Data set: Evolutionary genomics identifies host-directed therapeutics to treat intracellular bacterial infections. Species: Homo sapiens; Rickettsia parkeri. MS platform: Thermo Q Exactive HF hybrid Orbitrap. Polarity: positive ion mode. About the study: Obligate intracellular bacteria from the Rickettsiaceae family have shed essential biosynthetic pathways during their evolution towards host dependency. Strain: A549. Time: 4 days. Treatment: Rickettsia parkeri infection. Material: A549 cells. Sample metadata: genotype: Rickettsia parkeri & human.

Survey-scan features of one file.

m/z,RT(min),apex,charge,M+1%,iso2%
400.2190,8.32,4.3e5,1,18,-
345.1881,8.32,4.1e5,-,-,-
100.0757,8.33,1.8e6,-,-,-
114.0914,8.33,9.0e5,-,-,-
214.0800,8.33,6.5e5,-,-,-
134.0812,8.33,3.0e5,-,-,-
255.0949,8.33,2.7e5,-,-,-
77.0391,8.33,2.7e5,-,-,-
76.0216,8.33,2.4e5,-,-,-
296.1241,8.33,2.3e5,-,-,-
162.0220,8.33,1.8e6,1,5,-
311.1237,8.34,1.2e6,1,20,-
76.0392,8.34,8.9e5,-,-,-
183.0740,8.34,7.5e5,-,-,-
157.1700,8.34,5.2e5,-,-,-
371.1925,8.34,3.2e5,-,-,-
373.2558,8.34,3.0e5,1,25,-
401.2872,8.34,2.7e5,1,25,-
118.0863,8.35,1.9e6,-,-,-
232.1655,8.35,6.9e5,-,-,-
223.0122,8.35,2.5e5,-,-,-
300.1918,8.36,7.6e5,1,17,-
297.1082,8.36,6.1e5,1,11,-
601.3344,8.36,4.0e5,-,-,-
368.2292,8.36,3.1e5,-,-,-
401.2029,8.36,2.7e5,-,-,-
287.1035,8.36,2.4e5,-,-,-
328.1156,8.36,2.4e5,-,-,-
276.1554,8.36,2.2e5,-,-,-
204.0438,8.36,2.2e6,1,6,5
265.1217,8.36,1.6e6,1,11,-
84.0808,8.36,6.9e5,-,-,-
227.1003,8.36,3.4e5,-,-,-
333.1056,8.36,2.7e5,-,-,-
214.0738,8.36,2.7e5,-,-,-
201.0304,8.37,7.5e5,-,-,-
362.1380,8.37,4.3e5,1,18,-
120.0032,8.38,7.9e5,-,-,-
274.1510,8.38,2.3e5,-,-,-
361.2081,8.38,2.3e6,1,15,-
639.3282,8.38,7.1e5,1,39,8
136.0618,8.38,5.0e5,-,-,-
456.3180,8.39,1.5e6,1,27,-
114.0662,8.39,1.1e6,1,7,-
393.2496,8.39,5.6e5,1,21,-
383.1901,8.39,5.1e5,-,-,-
648.3488,8.39,4.2e5,1,33,-
863.9601,8.39,2.9e5,2,105,-
175.1077,8.39,2.4e5,-,-,-
427.2652,8.39,2.3e5,2,53,-
257.1732,8.40,6.2e5,2,22,-
401.2144,8.40,5.8e5,1,23,-
269.1123,8.40,5.4e5,-,-,-
459.1822,8.40,3.6e5,-,-,-
214.1052,8.40,2.3e5,-,-,-
100.0757,8.41,1.9e6,-,-,-
214.0773,8.41,6.4e5,-,-,-
95.0492,8.41,5.8e5,-,-,-
275.1711,8.41,2.2e5,-,-,-
422.1056,8.42,2.2e6,1,17,7
789.2744,8.42,1.6e6,1,33,8
101.5312,8.42,5.9e5,-,-,-
101.5333,8.42,4.1e5,-,-,-
302.1361,8.42,3.8e5,-,-,-
96.0444,8.42,2.6e5,-,-,-
222.0971,8.42,1.5e6,1,10,-
204.0865,8.42,1.1e6,1,7,-
138.0549,8.42,5.9e5,-,-,-
186.0760,8.42,3.8e5,-,-,-
258.1099,8.42,3.7e5,-,-,-
262.1761,8.42,3.7e5,-,-,-
526.0904,8.42,2.8e5,-,-,-
651.2688,8.42,2.6e5,-,-,-
214.0703,8.42,2.3e5,-,-,-
268.1266,8.43,1.4e6,1,11,-
366.1392,8.43,5.6e5,1,19,-
757.7046,8.43,3.4e5,3,218,-
629.2872,8.43,2.5e5,-,-,-
74.0964,8.44,1.8e6,-,-,-
360.1496,8.44,3.0e5,-,-,-
144.0655,8.44,2.5e5,-,-,-
464.2616,8.44,2.3e5,1,29,-
162.0760,8.45,1.1e6,-,-,-
365.1050,8.45,4.7e5,1,14,-
214.1010,8.45,5.7e5,-,-,-
610.3295,8.45,3.2e5,-,-,-
284.1841,8.45,2.8e5,2,24,-
610.9975,8.45,2.6e5,-,-,-
317.1818,8.46,2.4e6,1,13,-
310.1395,8.46,1.8e6,1,13,-
332.1214,8.46,7.1e5,-,-,-
387.2713,8.46,4.3e5,1,19,-
416.2864,8.46,3.3e5,1,24,-
339.1640,8.46,2.9e5,-,-,-
241.6579,8.46,2.9e5,-,-,-
252.1440,8.47,5.6e5,1,15,-
87.0917,8.47,2.3e5,-,-,-
316.1504,8.47,2.2e5,-,-,-
191.1026,8.47,2.3e6,1,8,-
164.9300,8.47,5.1e5,-,-,-
267.0951,8.47,4.8e5,-,-,-
265.0893,8.47,3.9e5,-,-,-
610.6640,8.47,3.0e5,-,-,-
100.0757,8.48,1.8e6,-,-,-
213.0844,8.48,6.5e5,-,-,-
274.1395,8.48,5.2e5,1,11,-
262.9069,8.48,2.2e5,-,-,-
93.0738,8.49,2.6e6,-,-,-
177.1598,8.49,7.0e5,-,-,-
77.0390,8.49,3.9e5,-,-,-
214.0800,8.50,5.4e5,-,-,-
214.0328,8.50,2.2e5,-,-,-
474.2671,8.51,1.0e6,1,18,-
114.0662,8.51,1.0e6,-,-,-
375.2386,8.51,7.2e5,1,26,-
341.1818,8.51,4.8e5,-,-,-
287.2440,8.51,3.9e5,-,-,-
418.2091,8.51,3.9e5,-,-,-
459.9610,8.51,2.2e5,-,-,-
373.2080,8.52,7.0e5,1,24,-
218.0672,8.52,1.2e6,-,-,-
214.1017,8.52,6.3e5,-,-,-
214.0738,8.52,3.0e5,-,-,-
285.1193,8.52,2.3e5,-,-,-
195.0791,8.53,2.1e6,-,-,-
100.0757,8.53,2.1e6,-,-,-
287.1171,8.53,2.0e6,1,11,4
169.0720,8.53,1.3e6,-,-,-
212.0592,8.53,1.3e6,-,-,-
346.1936,8.53,1.2e6,-,-,-
188.0351,8.53,1.2e6,-,-,-
304.1614,8.53,8.0e5,-,-,-
391.1634,8.53,6.2e5,-,-,-
339.1495,8.53,6.0e5,-,-,-
557.2464,8.53,3.9e5,-,-,-
361.1313,8.53,3.7e5,-,-,-
170.0786,8.53,3.4e5,-,-,-
168.0657,8.53,2.9e5,-,-,-
149.0267,8.53,2.8e5,-,-,-
316.0439,8.53,2.2e5,-,-,-
191.0539,8.53,2.2e5,-,-,-
175.1027,8.54,9.7e5,-,-,-
368.1756,8.54,6.8e5,-,-,-
81.0640,8.54,4.3e5,-,-,-
579.2278,8.54,2.4e5,-,-,-
75.0300,8.54,2.3e5,-,-,-
156.0614,8.54,2.3e5,-,-,-
156.0705,8.54,1.0e6,-,-,-
107.0864,8.54,9.4e5,-,-,-
806.4566,8.54,4.2e5,2,74,-
342.1665,8.54,2.8e5,-,-,-
172.0907,8.54,2.8e5,-,-,-
368.2291,8.55,2.6e6,1,18,-
84.0444,8.55,2.2e6,-,-,-
267.1087,8.55,1.5e6,1,16,-
286.1508,8.55,1.2e6,-,-,-
156.1496,8.55,8.3e5,-,-,-
345.2494,8.55,4.2e5,-,-,-
229.1182,8.55,3.3e5,-,-,-
359.2650,8.55,2.9e5,-,-,-
320.1724,8.56,1.5e6,1,12,-
347.1860,8.56,7.9e5,-,-,-
342.1548,8.56,6.9e5,-,-,-
196.0718,8.56,3.9e5,-,-,-
193.1315,8.56,3.5e5,-,-,-
315.2027,8.56,3.4e5,-,-,-
191.0402,8.56,2.8e5,-,-,-
225.0845,8.56,2.7e5,-,-,-
231.0976,8.56,2.4e6,1,9,-
173.0835,8.56,8.7e5,-,-,-
632.3127,8.56,5.9e5,2,53,-
324.1975,8.56,4.6e5,-,-,-
171.0764,8.56,4.1e5,-,-,-
838.1300,8.56,3.7e5,3,133,-
225.1687,8.56,2.6e5,-,-,-
185.0324,8.56,2.5e5,-,-,-
150.0952,8.57,7.9e5,-,-,-
320.1589,8.57,7.3e5,-,-,-
190.0636,8.57,5.6e5,-,-,-
385.2558,8.57,4.2e5,-,-,-
334.1905,8.57,3.4e5,-,-,-
293.1452,8.57,2.5e5,-,-,-
87.0632,8.58,2.3e6,-,-,-
106.1023,8.58,1.8e6,-,-,-
232.1289,8.58,1.1e6,-,-,-
298.1769,8.58,1.0e6,-,-,-
325.1902,8.58,8.4e5,-,-,-
101.0710,8.58,7.3e5,-,-,-
133.0687,8.58,6.7e5,-,-,-
156.0792,8.58,5.4e5,-,-,-
157.0633,8.58,4.0e5,-,-,-
136.0784,8.58,3.1e5,-,-,-
86.0569,8.58,2.4e5,-,-,-
384.1497,8.58,2.3e6,-,-,-
303.2079,8.58,1.6e6,-,-,-
535.2504,8.58,1.2e6,1,30,-
248.1129,8.58,1.2e6,-,-,-
303.1448,8.58,1.1e6,1,19,-
148.0737,8.58,6.8e5,-,-,-
366.1392,8.58,6.2e5,-,-,-
